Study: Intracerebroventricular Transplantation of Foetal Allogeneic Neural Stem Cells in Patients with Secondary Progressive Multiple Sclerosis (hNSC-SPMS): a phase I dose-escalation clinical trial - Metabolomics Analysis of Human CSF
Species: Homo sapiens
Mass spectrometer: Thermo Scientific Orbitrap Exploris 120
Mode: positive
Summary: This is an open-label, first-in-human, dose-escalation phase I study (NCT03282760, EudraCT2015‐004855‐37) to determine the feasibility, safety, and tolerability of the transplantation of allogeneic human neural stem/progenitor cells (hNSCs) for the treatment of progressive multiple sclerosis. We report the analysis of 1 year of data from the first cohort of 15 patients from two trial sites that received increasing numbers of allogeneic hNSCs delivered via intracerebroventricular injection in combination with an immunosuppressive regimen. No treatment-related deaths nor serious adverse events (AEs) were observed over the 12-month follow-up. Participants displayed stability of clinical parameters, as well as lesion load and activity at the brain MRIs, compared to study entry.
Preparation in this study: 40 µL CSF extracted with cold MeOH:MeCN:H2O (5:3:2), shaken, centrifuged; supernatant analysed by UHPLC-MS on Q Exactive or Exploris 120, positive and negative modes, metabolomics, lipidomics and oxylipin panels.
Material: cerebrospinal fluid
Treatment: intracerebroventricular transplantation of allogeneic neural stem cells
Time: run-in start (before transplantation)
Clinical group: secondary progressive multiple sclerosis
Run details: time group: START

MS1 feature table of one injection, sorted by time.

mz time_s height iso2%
807.069 143 2.2e5 -
792.552 143 2.0e5 -
796.077 143 1.9e5 -
559.132 143 1.9e5 21
554.176 143 2.0e5 24
357.049 143 1.3e5 -
487.092 143 1.3e5 -
819.574 143 8.9e4 -
593.157 143 5.1e4 -
482.137 143 4.8e4 -
397.293 143 6.3e5 -
357.300 143 3.4e5 -
365.136 143 2.0e5 -
637.109 143 1.5e5 -
639.107 143 5.8e4 -
149.045 144 4.2e5 -
479.081 144 3.7e5 16
443.031 144 3.6e5 -
830.568 144 3.6e5 -
226.952 144 3.2e5 -
848.539 144 3.1e5 -
741.196 144 1.8e5 48
856.583 144 1.6e5 19
417.345 144 1.6e5 -
415.087 144 1.5e5 -
726.561 144 1.3e5 -
135.003 144 9.9e4 -
755.540 144 8.8e4 -
814.573 144 7.5e4 -
779.541 144 7.4e4 -
427.068 144 7.1e4 -
169.052 144 6.6e4 -
791.577 144 6.4e4 -
338.109 144 5.8e4 -
728.521 144 5.1e4 -
840.589 144 4.8e4 -
854.568 144 4.6e4 -
298.082 144 6.5e5 10
406.138 144 5.3e5 17
190.071 144 3.9e5 -
850.554 144 1.4e5 -
872.540 144 1.3e5 -
158.964 144 9.6e4 -
874.555 144 9.6e4 -
168.055 144 8.9e4 -
876.571 144 8.2e4 -
393.106 144 7.6e4 -
375.095 144 7.5e4 -
833.651 144 4.7e4 -
207.033 144 4.6e4 -
111.020 144 2.7e5 -
242.532 144 5.4e4 -
355.284 145 7.2e5 -
373.295 145 2.7e5 -
390.322 145 2.0e5 -
399.251 145 6.8e5 -
421.233 145 5.8e5 -
239.095 145 2.9e5 -
383.204 145 1.8e5 -
221.084 145 1.3e5 -
87.092 145 6.2e4 -
370.057 146 1.8e5 -
637.109 146 2.1e5 -
224.063 146 5.8e5 -
728.230 146 5.3e5 -
539.129 146 4.4e5 -
331.284 146 1.5e5 -
673.171 146 1.0e5 -
727.142 146 5.2e4 -
521.136 146 2.3e5 -
326.378 146 2.0e5 -
449.114 146 7.8e4 -
383.045 146 7.4e4 -
463.131 147 7.5e5 -
315.093 147 6.4e5 -
775.157 147 5.1e5 -
723.143 147 4.5e5 57
281.051 147 2.9e5 -
731.149 147 2.7e5 22
739.107 147 2.5e5 58
279.159 147 2.2e5 -
301.059 147 1.4e5 -
225.043 147 1.4e5 -
250.056 147 1.3e5 -
249.059 147 1.1e5 -
717.231 147 8.6e4 -
371.056 147 8.1e4 -
268.978 147 8.1e4 -
552.636 147 7.2e4 -
359.029 147 5.5e5 -
692.145 147 1.8e5 -
691.140 147 1.8e5 -
67.042 147 1.5e5 -
812.672 147 1.2e5 -
285.010 147 7.6e4 -
188.092 147 7.5e4 -
382.044 147 4.3e5 -
308.026 147 4.2e5 -
322.078 147 4.1e5 -
556.156 147 3.8e5 -
373.081 147 1.6e5 -
693.146 147 1.5e5 -
149.045 147 1.5e5 -
843.144 147 1.5e5 -
300.061 147 1.4e5 -
316.092 147 1.1e5 -
264.090 147 1.0e5 -
79.029 147 1.0e5 -
729.151 147 6.9e5 -
563.108 147 5.3e5 -
776.158 147 3.2e5 -
714.162 147 2.7e5 -
777.155 147 2.6e5 -
447.100 147 2.2e5 -
763.595 147 1.2e5 -
716.229 147 1.1e5 -
250.038 147 9.5e4 -
80.049 148 4.0e5 -
357.261 148 2.7e5 -
401.288 148 2.3e5 -
110.522 148 1.2e5 -
521.118 148 5.0e5 25
313.235 148 1.9e5 -
158.165 148 5.8e4 -
390.321 148 3.1e5 -
158.096 148 1.0e5 -
99.014 148 4.8e4 -
113.964 148 9.7e4 -
539.129 148 9.4e4 -
547.059 148 9.0e4 -
813.620 149 9.2e4 -
744.591 149 7.4e4 -
100.112 149 6.1e4 -
770.606 149 6.0e4 -
87.092 149 3.1e5 -
124.087 149 1.9e5 -
357.301 149 4.9e4 -
226.159 149 2.4e5 -
819.069 150 1.0e5 -
912.197 150 5.0e4 -
793.053 150 2.0e5 -
796.621 150 7.6e4 -
171.943 150 6.5e4 -
283.224 150 6.0e4 -
933.204 150 5.7e4 -
810.092 150 5.1e4 -
836.199 150 4.6e4 -
817.559 151 7.7e4 -
110.522 151 7.7e4 -
769.054 151 6.7e4 -
791.576 151 5.1e4 -
927.250 151 4.6e4 -
113.071 151 6.4e5 -
124.087 151 5.0e5 -
635.148 151 7.0e4 -
297.242 151 5.7e4 -
628.195 151 2.1e5 42
711.129 151 1.5e5 -
593.158 151 1.2e5 -
712.129 151 1.2e5 -
343.787 151 1.2e5 -
706.173 151 9.2e4 -
594.158 151 8.0e4 -
299.258 151 6.3e4 -
406.748 151 5.3e4 -
653.125 151 5.1e4 -
859.184 151 4.6e4 -
431.068 151 2.3e5 -
561.111 151 2.2e5 -
778.231 151 2.1e5 30
771.070 151 1.7e5 -
329.160 151 1.1e5 -
110.522 151 1.0e5 -
170.096 151 8.7e4 -
269.211 151 5.3e4 -
917.531 151 4.7e4 -
781.188 152 3.4e5 52
449.079 152 1.1e5 -
173.941 152 4.7e4 -
90.977 152 7.8e5 -
776.233 152 4.0e5 -
807.069 152 2.1e5 -
767.577 152 7.8e4 -
551.356 152 7.7e4 -
785.084 152 6.7e4 -
916.527 152 6.7e4 -
459.329 152 5.3e4 -
857.207 152 4.9e4 -
793.559 153 3.6e5 -
779.541 153 8.9e4 -
507.329 153 8.9e4 -
144.959 153 8.1e4 -
931.205 153 6.5e4 -
145.008 153 6.0e4 -
896.542 153 5.8e4 -
145.005 153 5.1e4 -
621.078 153 4.8e4 -
303.253 153 2.7e5 -
285.242 153 2.1e5 -
796.077 153 2.0e5 -
463.303 153 1.4e5 -
855.207 153 1.3e5 -
770.062 153 1.3e5 -
145.001 153 9.4e4 -
343.286 153 2.8e5 -
419.277 153 1.4e5 -
554.176 153 1.1e5 -
688.162 153 9.5e4 -
820.076 153 8.4e4 -
689.162 153 7.5e4 -
100.076 153 7.0e4 -
793.593 153 6.6e4 -
144.938 153 5.9e4 -
926.249 153 5.7e4 -
132.102 153 5.5e4 -
145.027 153 5.3e4 -
764.557 153 4.6e4 -
131.962 153 1.1e5 -
352.291 153 9.1e4 -
873.543 153 7.8e4 -
171.149 153 7.7e4 -
217.105 153 6.0e4 -
373.295 153 5.9e4 -
817.592 153 5.2e4 -
147.977 154 3.2e5 -
850.251 154 1.7e5 48
856.207 154 1.0e5 -
634.151 154 9.7e4 -
706.172 154 9.6e4 -
771.573 154 8.9e4 -
797.084 154 8.7e4 -
375.251 154 6.9e4 -
753.055 154 5.9e4 -
311.126 154 5.5e4 -
561.128 154 5.4e4 -
816.554 154 5.3e4 -
898.554 154 5.0e4 -
711.128 154 1.4e5 -
809.084 154 9.7e4 -
637.109 154 8.3e4 -
792.045 154 7.4e4 -
113.071 154 4.5e5 -
340.357 154 1.1e5 -
484.151 155 7.8e5 -
300.061 155 4.9e5 -
73.046 155 4.1e5 -
471.090 155 3.1e5 -
174.040 155 2.8e5 -
375.095 155 2.2e5 -
415.303 155 1.5e5 -
751.573 155 1.2e5 -
507.094 155 6.3e5 21
828.552 155 5.6e5 -
150.044 155 5.3e5 -
470.090 155 4.6e5 -
754.536 155 4.3e5 -
802.536 155 3.8e5 -
282.051 155 3.0e5 -
191.071 155 2.8e5 -
338.109 155 2.6e5 -
225.043 155 2.4e5 -
207.087 155 2.2e5 -
788.557 155 2.1e5 -
359.029 155 1.6e5 -
517.050 155 1.6e5 -
242.074 155 1.6e5 -
790.572 155 1.5e5 -
814.572 155 1.3e5 -
472.086 155 1.3e5 -
243.071 155 1.2e5 -
818.605 155 1.2e5 -
308.026 155 9.4e4 -
301.076 155 9.3e4 -
508.189 155 3.9e5 -
264.090 155 3.4e5 -
207.033 155 3.0e5 -
301.059 155 3.0e5 -
327.251 155 2.9e5 -
249.058 155 2.4e5 -
831.572 155 2.4e5 -
856.583 155 2.0e5 -
147.064 155 1.9e5 -
284.331 155 1.4e5 -
382.045 155 1.4e5 -
854.568 155 1.3e5 -
524.605 155 8.3e4 -
80.037 156 2.4e5 -
140.068 156 1.2e5 -
821.589 156 1.2e5 -
731.607 156 1.1e5 -
835.665 156 8.2e4 -
637.109 156 5.7e5 -
931.205 156 2.3e5 -
852.230 156 5.4e5 69
708.170 156 5.0e5 -
303.253 156 4.2e5 -
285.243 156 3.2e5 -
561.111 156 1.8e5 -
340.357 156 1.8e5 -
926.249 156 1.6e5 -
329.160 156 1.3e5 -
667.177 156 1.2e5 -
75.100 156 8.8e4 -
693.477 156 8.3e4 -
928.249 156 7.9e4 -
711.166 156 6.6e4 -
797.625 156 5.9e4 -
751.572 156 4.8e4 -
270.279 157 4.0e5 -
645.498 157 7.1e4 -
538.868 157 5.4e4 -
147.977 157 3.9e5 -
545.080 157 1.6e5 -
649.450 157 1.4e5 -
540.124 157 1.2e5 -
557.156 157 6.6e4 -
710.167 157 1.8e5 -
523.098 157 6.2e4 -
113.071 157 6.8e5 -
613.148 157 6.6e5 31
366.373 157 2.7e5 -
711.128 157 2.2e5 -
447.100 157 1.8e5 -
87.092 157 1.4e5 -
556.156 157 1.1e5 -
271.227 157 8.0e4 -
896.542 157 5.7e4 -
498.901 157 5.0e4 -
148.987 157 4.8e4 -
814.545 157 4.7e4 -
600.469 158 3.7e5 -
605.424 158 2.9e5 -
373.081 158 2.4e5 -
783.167 158 1.8e5 65
706.173 158 1.7e5 -
644.495 158 1.7e5 -
778.212 158 1.6e5 48
521.118 158 1.5e5 -
516.855 158 1.1e5 -
572.151 158 8.8e4 -
556.174 158 7.2e4 -
561.129 158 7.0e4 -
217.105 158 6.5e4 -
835.124 158 5.8e4 -
554.176 158 2.4e5 -
423.308 158 1.1e5 -
494.841 158 1.1e5 -
745.155 158 1.1e5 -
170.096 158 9.0e4 -
133.960 158 6.9e4 -
764.179 158 6.7e4 -
453.293 158 6.1e4 -
735.573 158 5.9e4 -
514.377 158 5.8e4 -
772.076 158 5.2e4 -
145.979 158 7.4e5 -
556.442 158 5.5e5 -
561.398 158 4.3e5 -
637.109 158 1.9e5 -
632.154 158 1.9e5 -
914.197 158 1.3e5 -
593.158 158 1.2e5 -
611.169 158 8.8e4 -
730.594 158 7.9e4 -
161.997 158 7.8e4 -
656.227 158 7.3e4 -
639.108 158 6.7e4 -
497.319 158 6.3e4 -
470.351 158 5.6e4 -
637.306 158 7.6e5 -
700.315 158 2.1e5 -
727.275 158 1.3e5 -
131.962 158 1.2e5 -
154.990 158 1.1e5 -
762.181 159 1.2e5 -
776.233 159 6.6e4 -
472.828 159 1.6e5 -
475.306 159 6.4e4 -
517.371 159 6.8e5 -
613.148 159 6.1e5 36
247.167 159 2.5e5 -
658.206 159 1.6e5 -
651.104 159 1.0e5 -
149.997 159 8.6e4 -
344.289 159 5.3e4 -
225.043 159 4.7e4 -
450.815 160 1.7e5 -
158.096 160 1.1e5 -
818.061 160 7.3e4 -
498.902 160 6.6e4 -
622.079 160 4.6e4 -
793.054 160 2.9e5 -
912.197 160 1.5e5 -
304.300 160 7.8e4 -
428.802 160 6.8e4 -
822.092 160 5.8e4 -
833.085 160 5.0e4 -
343.787 160 1.9e5 -
431.280 160 6.0e4 -
708.152 160 2.9e5 -
